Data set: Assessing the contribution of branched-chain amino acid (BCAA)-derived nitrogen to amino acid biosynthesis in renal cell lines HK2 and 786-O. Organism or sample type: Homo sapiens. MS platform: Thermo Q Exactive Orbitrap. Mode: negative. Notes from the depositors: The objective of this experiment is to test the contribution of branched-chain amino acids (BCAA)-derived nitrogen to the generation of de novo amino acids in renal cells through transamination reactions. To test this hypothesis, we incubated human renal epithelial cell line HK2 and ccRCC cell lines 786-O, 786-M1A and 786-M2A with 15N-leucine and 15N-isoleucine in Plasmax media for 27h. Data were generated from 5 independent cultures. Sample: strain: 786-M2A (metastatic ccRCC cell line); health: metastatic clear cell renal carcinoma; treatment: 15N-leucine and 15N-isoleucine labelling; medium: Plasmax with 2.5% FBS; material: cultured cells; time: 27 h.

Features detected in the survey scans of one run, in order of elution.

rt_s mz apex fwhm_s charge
413 127.015 5.1e4 47 -
414 253.941 2.1e5 41 1
414 334.912 1.0e5 39 -
414 278.928 9.2e4 32 -
417 111.020 6.4e5 14 -
417 97.973 2.1e5 67 -
417 239.129 6.6e4 55 -
418 246.057 8.7e5 61 1
418 140.975 1.7e5 26 -
418 108.902 1.1e5 42 -
418 96.977 1.0e5 9 -
418 286.879 5.1e4 31 -
420 87.972 9.4e4 26 -
421 87.009 2.4e5 47 -
421 112.985 2.4e5 41 -
421 195.975 1.4e5 22 -
421 193.978 1.1e5 18 -
421 144.970 8.1e4 10 -
421 197.972 6.9e4 13 -
421 89.969 6.8e4 13 -
421 248.979 6.4e4 9 -
421 144.991 5.0e4 28 -
422 142.050 1.3e5 31 -
422 301.982 8.0e4 18 -
422 303.979 5.5e4 6 -
422 125.946 5.4e4 12 -
423 248.054 3.4e5 57 1
423 142.972 1.9e5 23 -
423 102.019 9.0e4 22 -
423 110.899 8.0e4 33 -
423 152.886 5.1e4 29 -
425 183.082 3.3e5 27 -
425 130.051 1.6e5 45 -
425 96.966 1.3e5 15 -
425 131.035 1.3e5 32 -
425 348.887 8.2e4 34 -
425 118.899 7.6e4 15 -
425 112.999 6.1e4 20 -
425 98.963 5.8e4 54 -
426 96.922 9.2e5 19 -
426 117.019 4.3e5 24 -
426 232.051 2.7e5 11 -
426 88.004 1.9e5 20 -
426 116.035 1.6e5 20 -
426 132.886 1.3e5 9 -
426 76.970 9.7e4 12 -
426 272.794 6.7e4 8 -
427 112.023 3.6e5 5 -
427 147.085 3.3e5 11 -
427 216.043 3.2e5 9 -
427 234.048 1.9e5 10 -
427 256.030 1.8e5 11 -
427 150.889 1.3e5 42 -
427 318.009 1.3e5 32 -
427 96.977 1.3e5 6 -
427 369.950 1.3e5 13 -
427 218.040 1.0e5 10 -
427 376.118 9.8e4 6 -
427 546.980 9.7e4 8 -
427 357.179 7.2e4 11 -
427 156.043 6.7e4 18 -
427 240.022 6.6e4 19 -
427 177.033 6.1e4 8 -
427 208.965 5.0e4 14 -
429 364.888 6.3e5 9 -
429 469.002 5.9e5 6 1
429 319.006 4.8e5 31 1
429 361.006 4.1e5 8 -
429 392.021 3.2e5 6 1
429 390.029 3.1e5 6 -
429 313.048 2.8e5 5 -
429 179.055 2.8e5 34 -
429 269.058 2.5e5 6 -
429 254.033 2.4e5 17 -
429 345.010 2.3e5 14 -
429 371.947 2.0e5 11 -
429 468.006 1.6e5 5 -
429 429.905 1.6e5 11 -
429 204.040 1.1e5 10 -
429 183.015 1.1e5 6 -
429 431.902 1.0e5 8 -
429 442.866 9.8e4 6 -
429 360.010 9.7e4 6 -
429 114.031 8.7e4 8 -
429 162.839 8.2e4 15 -
429 427.908 8.1e4 8 -
429 395.152 7.9e4 8 -
429 373.944 7.7e4 14 -
429 377.148 7.6e4 10 -
429 191.019 7.5e4 11 -
429 168.077 6.7e4 6 -
429 138.875 6.5e4 5 -
429 181.028 6.3e4 8 -
429 311.902 5.7e4 5 -
430 273.101 5.7e5 12 1
430 244.059 5.1e5 12 1
430 212.928 4.6e5 9 -
430 89.024 3.8e5 27 -
430 290.905 2.1e5 10 -
430 575.110 1.7e5 8 -
430 193.013 1.6e5 8 -
430 393.156 1.2e5 9 -
430 242.103 1.1e5 10 -
430 269.900 1.1e5 12 -
430 145.050 1.0e5 49 -
430 202.072 8.9e4 6 -
430 162.842 8.1e4 5 -
430 226.108 5.7e4 12 -
431 129.055 2.8e5 252 -
431 82.954 1.6e5 14 -
431 576.109 1.3e5 6 -
431 347.007 8.5e4 12 -
431 100.971 7.5e4 34 -
431 487.864 6.4e4 13 -
431 233.102 5.4e4 13 -
432 268.901 4.5e5 29 -
432 287.035 3.9e5 12 1
432 162.040 2.3e5 8 -
432 270.898 2.2e5 14 -
432 287.073 2.0e5 12 -
432 256.059 1.2e5 17 -
432 290.059 9.9e4 6 -
432 161.045 9.6e4 14 -
432 160.842 7.9e4 18 -
432 108.937 7.4e4 27 -
432 475.094 7.3e4 5 -
432 84.951 6.7e4 13 -
432 215.092 6.5e4 11 -
432 531.054 5.6e4 9 -
434 138.860 4.2e5 33 -
434 329.152 3.1e5 10 1
434 238.025 1.5e5 19 -
434 287.100 1.3e5 15 -
434 140.071 9.5e4 10 -
434 76.959 8.5e4 19 -
434 163.024 8.3e4 8 -
434 533.051 7.7e4 10 -
434 99.009 5.4e4 6 -
434 149.045 5.2e4 9 -
434 131.956 5.1e4 4 -
435 130.957 7.6e5 10 -
435 116.035 1.4e5 14 -
435 160.097 1.4e5 18 -
435 118.951 1.2e5 34 -
435 189.076 1.1e5 11 -
435 93.019 9.6e4 9 -
435 155.107 8.7e4 143 -
435 328.168 8.1e4 13 -
435 153.868 6.6e4 11 -
435 187.097 6.6e4 17 -
435 201.076 6.3e4 6 -
435 260.979 5.9e4 13 -
435 147.029 5.7e4 22 -
435 163.040 5.3e4 14 -
435 244.118 5.2e4 11 -
436 129.092 6.3e5 9 -
436 103.999 5.5e5 41 -
436 84.009 3.7e5 90 -
436 174.839 1.0e5 10 -
436 172.842 9.3e4 12 -
436 259.075 6.3e4 8 -
436 258.982 5.5e4 14 -
437 121.029 6.7e5 23 -
437 154.037 2.5e5 100 -
437 206.103 9.4e4 12 -
437 227.128 6.4e4 8 -
439 134.061 2.6e5 206 -
439 96.978 1.8e5 6 -
439 132.873 5.4e4 14 -
439 185.006 5.3e4 14 -
440 76.970 1.9e5 14 -
440 158.982 8.3e4 17 -
440 309.033 6.4e4 10 -
443 198.892 5.8e4 17 -
444 129.092 6.6e5 13 -
444 125.900 3.1e5 11 -
444 145.123 2.4e5 40 -
444 146.024 2.4e5 57 -
444 202.048 1.0e5 17 -
444 141.016 6.0e4 15 -
446 219.207 5.9e4 18 -
446 230.016 5.3e4 25 -
448 273.101 8.9e5 5 -
448 112.017 8.4e5 4 -
448 135.894 7.9e5 5 -
448 168.836 7.3e5 18 -
448 188.092 5.8e5 5 -
448 172.829 5.8e5 19 -
448 328.168 4.6e5 5 -
448 248.973 4.3e5 79 -
448 283.264 4.0e5 135 1
448 248.053 4.0e5 5 -
448 256.059 3.9e5 5 -
448 132.900 3.7e5 5 -
448 99.926 3.6e5 5 -
448 281.248 3.6e5 34 1
448 417.179 3.2e5 5 -
448 168.018 3.1e5 12 -
448 89.024 2.9e5 24 -
448 265.147 2.7e5 5 -
